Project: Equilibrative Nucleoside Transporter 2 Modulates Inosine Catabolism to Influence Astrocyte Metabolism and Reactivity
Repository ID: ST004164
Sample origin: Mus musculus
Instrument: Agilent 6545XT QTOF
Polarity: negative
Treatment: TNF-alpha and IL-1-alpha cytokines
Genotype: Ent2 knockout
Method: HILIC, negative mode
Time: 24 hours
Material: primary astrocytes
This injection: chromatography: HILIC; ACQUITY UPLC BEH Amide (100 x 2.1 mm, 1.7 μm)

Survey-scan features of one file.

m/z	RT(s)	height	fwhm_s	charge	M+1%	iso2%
345.0	231	2.4e3	3	-	-	-
329.0	231	2.4e3	4	-	-	-
591.0	231	1.8e3	3	-	-	-
263.0	231	1.2e3	5	-	-	-
427.0	231	9.4e2	4	-	-	-
770.9	231	8.7e2	3	-	-	-
852.9	231	7.5e2	4	-	-	-
525.0	231	5.6e2	2	-	-	-
950.9	231	5.3e2	2	-	-	-
606.9	231	1.4e3	3	-	-	-
427.0	231	1.2e3	4	-	-	-
509.0	231	1.1e3	3	-	-	-
688.9	231	8.2e2	2	-	-	-
443.0	231	6.1e2	2	-	-	-
99.0	232	1.8e3	5	-	-	-
181.0	232	1.1e3	5	-	-	-
524.9	232	8.3e2	4	-	-	-
704.9	232	4.9e2	2	-	-	-
345.0	232	1.2e3	5	-	-	-
361.0	232	1.1e3	2	-	-	-
247.0	232	1.1e3	5	-	-	-
622.9	232	6.9e2	4	-	-	-
337.0	232	5.9e2	4	-	-	-
442.9	232	5.9e2	5	-	-	-
540.9	232	5.5e2	5	-	-	-
159.0	233	4.8e2	7	-	-	-
157.0	233	6.6e3	6	-	-	-
638.9	233	4.2e2	3	-	-	-
360.9	234	9.6e2	7	-	-	-
279.0	234	4.8e2	2	-	-	-
156.0	234	3.8e2	4	-	-	-
201.0	234	3.8e2	7	-	-	-
377.0	234	3.7e2	2	-	-	-
217.0	235	4.7e2	36	-	-	-
119.0	235	5.7e3	4	-	-	-
221.0	235	8.4e2	2	-	-	-
88.0	235	5.8e2	5	-	-	-
227.1	236	8.4e2	3	-	-	-
278.9	237	5.6e2	11	-	-	-
376.9	237	3.9e2	10	-	-	-
167.0	237	6.5e2	7	-	-	-
100.9	239	4.8e3	6	-	-	-
128.0	239	5.5e2	7	-	-	-
98.9	240	1.5e4	7	-	-	-
74.0	240	1.3e3	13	-	-	-
145.1	240	8.3e3	7	1	8	-
83.0	240	1.8e3	6	-	-	-
127.1	240	1.6e3	7	-	-	-
183.0	240	6.0e2	6	-	-	-
85.0	242	5.4e2	9	-	-	-
104.0	244	1.8e3	9	-	-	-
171.0	247	8.3e2	8	-	-	-
99.0	247	7.7e2	4	-	-	-
242.1	248	1.7e4	6	1	6	-
316.1	248	6.2e3	6	1	9	-
85.0	252	2.4e4	4	1	3	-
129.0	252	1.8e3	5	-	-	-
151.0	252	4.4e2	3	-	-	-
167.0	253	5.6e2	4	-	-	-
131.0	253	4.6e2	3	-	-	-
87.0	254	2.1e3	5	-	-	-
214.0	256	8.8e3	5	1	5	-
79.0	256	2.0e3	6	-	-	-
140.0	257	1.2e3	6	-	-	-
98.9	257	1.6e4	71	-	-	-
220.9	257	3.7e2	7	-	-	-
100.9	258	4.3e3	72	-	-	-
83.0	258	1.5e3	12	-	-	-
61.0	258	5.1e2	20	-	-	-
320.1	259	4.8e2	4	-	-	-
181.1	261	4.0e2	4	-	-	-
71.0	262	6.2e2	13	-	-	-
359.1	262	9.1e2	6	-	-	-
179.1	263	5.3e4	5	1	4	-
87.0	263	3.1e3	6	-	-	-
125.0	263	8.5e2	6	-	-	-
161.0	263	3.3e3	6	-	-	-
99.0	263	1.1e3	9	-	-	-
239.1	263	4.4e2	6	-	-	-
117.0	265	1.7e3	6	-	-	-
324.1	265	3.9e2	3	-	-	-
73.0	267	8.2e3	4	-	-	-
129.0	268	5.4e2	4	-	-	-
101.0	268	5.3e2	12	-	-	-
88.0	269	2.8e3	4	-	-	-
421.1	269	2.7e3	3	1	16	-
174.0	269	2.0e3	3	-	-	-
130.1	269	1.9e3	3	-	-	-
147.0	269	7.8e2	4	-	-	-
306.1	269	7.2e2	4	-	-	-
103.0	269	5.5e2	3	-	-	-
146.0	269	6.7e2	4	-	-	-
272.1	269	4.9e2	2	-	-	-
115.0	269	4.4e2	4	-	-	-
419.1	270	6.1e3	4	1	14	-
457.0	270	5.5e2	4	-	-	-
102.1	272	3.0e4	4	1	4	-
146.0	272	2.3e4	4	1	4	-
184.0	272	2.1e3	5	-	-	-
331.1	272	5.3e2	2	-	-	-
128.0	272	4.6e3	4	1	6	-
168.0	272	1.3e3	5	-	-	-
74.0	272	4.2e2	8	-	-	-
61.0	275	4.6e2	3	-	-	-
154.9	276	4.0e2	4	-	-	-
307.1	277	7.6e2	5	-	-	-
170.0	278	8.5e2	4	-	-	-
154.0	278	4.7e2	7	-	-	-
72.0	278	4.1e2	3	-	-	-
88.0	278	8.3e3	4	-	-	-
132.0	278	7.3e3	4	-	-	-
133.0	279	5.0e3	4	-	-	-
71.0	279	4.8e3	4	-	-	-
115.0	279	4.8e3	4	-	-	-
89.0	279	1.6e3	4	-	-	-
73.0	280	2.7e3	5	-	-	-
225.1	282	2.6e3	4	-	-	-
160.1	282	6.1e2	3	-	-	-
110.1	282	5.6e2	5	-	-	-
116.1	282	3.8e2	3	-	-	-
157.0	287	7.3e2	24	-	-	-
59.0	288	1.0e3	26	-	-	-
386.0	290	3.5e3	3	1	14	-
424.0	290	5.0e2	3	-	-	-
79.0	291	2.9e3	4	-	-	-
61.0	291	5.1e2	24	-	-	-
81.0	291	1.6e3	4	-	-	-
346.1	301	2.4e3	3	-	-	-
644.0	306	8.9e2	4	-	-	-
606.1	306	1.0e4	3	1	12	-
97.0	307	7.1e3	3	-	-	-
121.0	307	2.2e3	10	-	-	-
77.0	307	1.3e3	7	-	-	-
80.0	307	9.5e2	3	-	-	-
662.1	307	1.1e3	4	-	-	-
540.1	307	7.2e2	4	-	-	-
190.0	307	4.6e2	5	-	-	-
165.0	307	3.5e2	3	-	-	-
333.1	309	1.0e3	4	-	-	-
157.0	310	5.6e2	5	-	-	-
173.0	312	1.4e3	21	-	-	-
197.0	312	5.9e2	13	-	-	-
61.0	312	3.9e2	4	-	-	-
154.9	312	1.3e3	16	-	-	-
77.0	313	4.0e3	51	-	-	-
136.9	313	4.2e2	13	-	-	-
323.0	314	4.9e3	3	1	9	-
121.0	314	2.4e3	11	-	-	-
79.0	315	5.6e4	2	-	-	-
210.0	315	2.0e3	3	-	-	-
97.0	315	9.2e2	3	-	-	-
190.0	315	7.4e2	5	-	-	-
232.0	315	6.7e2	3	-	-	-
63.0	315	5.7e2	2	-	-	-
146.0	316	3.0e3	4	1	12	-
524.1	316	1.3e3	2	-	-	-
248.0	316	1.0e3	3	-	-	-
421.1	316	4.0e2	2	-	-	-
85.0	317	6.1e3	3	-	-	-
129.0	317	1.2e3	3	-	-	-
111.0	317	4.3e2	2	-	-	-
154.9	318	1.3e3	7	-	-	-
95.0	318	1.1e3	8	-	-	-
197.0	318	5.2e2	14	-	-	-
141.0	318	4.7e2	6	-	-	-
134.0	318	4.0e2	4	-	-	-
136.9	319	3.8e2	5	-	-	-
445.1	320	2.1e3	3	-	-	-
565.0	320	6.0e2	3	-	-	-
369.0	320	3.5e2	2	-	-	-
347.0	321	1.5e4	3	1	8	-
385.0	321	7.9e2	4	-	-	-
173.0	323	1.3e3	7	-	-	-
146.0	324	3.7e3	2	-	-	-
165.0	324	4.7e2	12	-	-	-
229.0	324	4.0e2	3	-	-	-
178.9	325	7.4e2	3	-	-	-
422.5	325	9.0e2	2	-	-	-
154.0	325	4.3e2	4	-	-	-
296.9	326	5.8e2	6	-	-	-
234.9	326	4.4e2	10	-	-	-
97.0	327	1.3e5	6	-	-	-
194.9	327	1.5e4	6	-	-	-
354.1	327	4.2e3	3	1	13	-
236.9	327	3.6e3	4	-	-	-
278.9	327	2.2e3	5	-	-	-
174.9	327	1.1e3	6	-	-	-
254.9	327	9.9e2	5	-	-	-
232.9	327	9.5e2	10	-	-	-
390.9	327	9.2e2	5	-	-	-
330.9	327	8.9e2	8	-	-	-
428.9	327	8.3e2	7	-	-	-
250.0	327	7.5e2	2	-	-	-
334.9	327	6.9e2	6	-	-	-
314.9	327	5.3e2	5	-	-	-
314.9	327	5.0e2	4	-	-	-
199.0	327	4.5e2	5	-	-	-
412.9	327	3.8e2	5	-	-	-
488.9	327	3.6e2	3	-	-	-
79.0	327	4.2e5	10	1	0	-
